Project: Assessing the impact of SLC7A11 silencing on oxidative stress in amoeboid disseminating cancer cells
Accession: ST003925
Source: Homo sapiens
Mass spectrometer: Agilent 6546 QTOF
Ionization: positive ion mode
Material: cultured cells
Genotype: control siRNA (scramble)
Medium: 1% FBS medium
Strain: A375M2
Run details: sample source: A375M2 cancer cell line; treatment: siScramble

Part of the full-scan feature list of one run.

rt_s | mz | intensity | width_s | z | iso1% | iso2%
1034 | 657.366 | 2.8e3 | 19 | - | - | -
1034 | 265.177 | 2.7e3 | 15 | - | - | -
1035 | 351.193 | 4.8e3 | 9 | - | - | -
1035 | 1085.777 | 2.5e3 | 15 | - | - | -
1036 | 338.259 | 2.8e3 | 8 | - | - | -
1036 | 556.400 | 2.7e3 | 13 | - | - | -
1037 | 319.187 | 3.9e3 | 19 | - | - | -
1037 | 474.257 | 3.5e3 | 5 | - | - | -
1037 | 342.385 | 3.4e3 | 9 | - | - | -
1037 | 373.366 | 2.9e3 | 60 | - | - | -
1038 | 487.357 | 4.9e3 | 40 | - | - | -
1038 | 362.240 | 3.4e3 | 48 | - | - | -
1040 | 369.345 | 4.6e3 | 4 | - | - | -
1040 | 305.315 | 3.3e3 | 8 | - | - | -
1040 | 225.148 | 2.9e3 | 25 | - | - | -
1040 | 118.067 | 2.7e3 | 9 | - | - | -
1041 | 624.315 | 3.4e3 | 12 | - | - | -
1041 | 220.205 | 2.6e3 | 9 | - | - | -
1042 | 321.239 | 4.2e3 | 33 | - | - | -
1042 | 569.312 | 3.9e3 | 36 | - | - | -
1042 | 291.267 | 2.5e3 | 20 | - | - | -
1043 | 202.179 | 3.5e3 | 91 | - | - | -
1043 | 351.175 | 2.5e3 | 14 | - | - | -
1044 | 571.371 | 5.1e3 | 19 | - | - | -
1044 | 343.189 | 3.1e3 | 42 | - | - | -
1044 | 295.150 | 3.0e3 | 131 | - | - | -
1045 | 601.332 | 3.2e3 | 25 | - | - | -
1045 | 306.287 | 3.1e3 | 14 | - | - | -
1045 | 255.121 | 3.0e3 | 24 | - | - | -
1045 | 251.125 | 2.7e3 | 10 | - | - | -
1045 | 306.305 | 2.5e3 | 46 | - | - | -
1046 | 348.324 | 4.8e3 | 8 | - | - | -
1046 | 1068.808 | 3.7e3 | 15 | - | - | -
1046 | 787.591 | 3.6e3 | 22 | - | - | -
1046 | 317.171 | 3.2e3 | 11 | - | - | -
1047 | 462.838 | 4.0e3 | 8 | - | - | -
1047 | 459.327 | 3.3e3 | 20 | - | - | -
1047 | 303.268 | 2.5e3 | 15 | - | - | -
1048 | 1068.790 | 5.0e3 | 21 | - | - | -
1048 | 295.188 | 4.6e3 | 8 | - | - | -
1048 | 1084.794 | 3.6e3 | 13 | - | - | -
1048 | 515.410 | 3.5e3 | 34 | - | - | -
1048 | 367.150 | 3.0e3 | 40 | - | - | -
1048 | 585.355 | 2.6e3 | 33 | - | - | -
1049 | 329.229 | 5.8e3 | 9 | - | - | -
1049 | 323.145 | 5.7e3 | 6 | - | - | -
1049 | 371.275 | 5.3e3 | 18 | - | - | -
1049 | 418.880 | 3.9e3 | 29 | - | - | -
1049 | 525.278 | 3.2e3 | 12 | - | - | -
1049 | 304.883 | 2.7e3 | 14 | - | - | -
1050 | 415.300 | 4.8e3 | 21 | - | - | -
1050 | 388.381 | 4.2e3 | 18 | - | - | -
1050 | 191.142 | 3.7e3 | 11 | - | - | -
1050 | 270.314 | 2.7e3 | 18 | - | - | -
1050 | 365.264 | 2.6e3 | 30 | - | - | -
1051 | 325.319 | 4.3e3 | 5 | - | - | -
1051 | 504.339 | 4.2e3 | 31 | - | - | -
1051 | 547.343 | 3.9e3 | 12 | 1 | 57 | -
1051 | 327.248 | 3.2e3 | 18 | - | - | -
1051 | 540.399 | 3.1e3 | 24 | - | - | -
1052 | 761.588 | 4.4e3 | 38 | - | - | -
1052 | 546.277 | 3.1e3 | 25 | 1 | 54 | -
1052 | 1051.807 | 2.7e3 | 17 | - | - | -
1053 | 355.280 | 6.1e3 | 39 | - | - | -
1053 | 251.162 | 3.7e3 | 7 | - | - | -
1053 | 311.218 | 3.5e3 | 23 | - | - | -
1053 | 646.295 | 2.8e3 | 12 | - | - | -
1053 | 406.202 | 2.7e3 | 9 | - | - | -
1053 | 375.212 | 2.6e3 | 8 | - | - | -
1054 | 313.234 | 3.7e3 | 12 | - | - | -
1054 | 532.431 | 3.3e3 | 19 | - | - | -
1054 | 524.295 | 3.3e3 | 26 | - | - | -
1054 | 525.291 | 3.2e3 | 35 | - | - | -
1055 | 624.316 | 4.3e3 | 43 | - | - | -
1055 | 531.383 | 3.0e3 | 8 | - | - | -
1055 | 422.853 | 2.9e3 | 89 | - | - | -
1056 | 475.156 | 4.8e3 | 6 | - | - | -
1056 | 311.254 | 3.7e3 | 48 | - | - | -
1056 | 713.281 | 3.2e3 | 56 | - | - | -
1056 | 1051.776 | 2.9e3 | 8 | - | - | -
1056 | 100.075 | 2.5e3 | 40 | - | - | -
1056 | 645.315 | 2.5e3 | 8 | - | - | -
1057 | 104.950 | 2.9e3 | 21 | - | - | -
1057 | 544.336 | 2.7e3 | 41 | - | - | -
1057 | 850.546 | 2.6e3 | 42 | - | - | -
1058 | 304.310 | 6.5e3 | 7 | - | - | -
1058 | 484.824 | 2.9e3 | 42 | - | - | -
1058 | 279.192 | 2.9e3 | 20 | - | - | -
1058 | 108.080 | 2.7e3 | 32 | - | - | -
1058 | 289.081 | 2.5e3 | 33 | - | - | -
1059 | 1084.785 | 5.7e3 | 30 | - | - | -
1059 | 437.233 | 5.4e3 | 96 | - | - | -
1059 | 482.359 | 5.2e3 | 23 | 1 | 39 | -
1059 | 595.286 | 4.8e3 | 11 | 1 | 37 | -
1059 | 462.843 | 4.2e3 | 67 | - | - | -
1059 | 123.975 | 4.0e3 | 35 | - | - | -
1060 | 273.088 | 6.6e3 | 7 | - | - | -
1060 | 617.262 | 4.0e3 | 20 | - | - | -
1060 | 388.364 | 3.8e3 | 9 | - | - | -
1060 | 613.341 | 2.9e3 | 16 | - | - | -
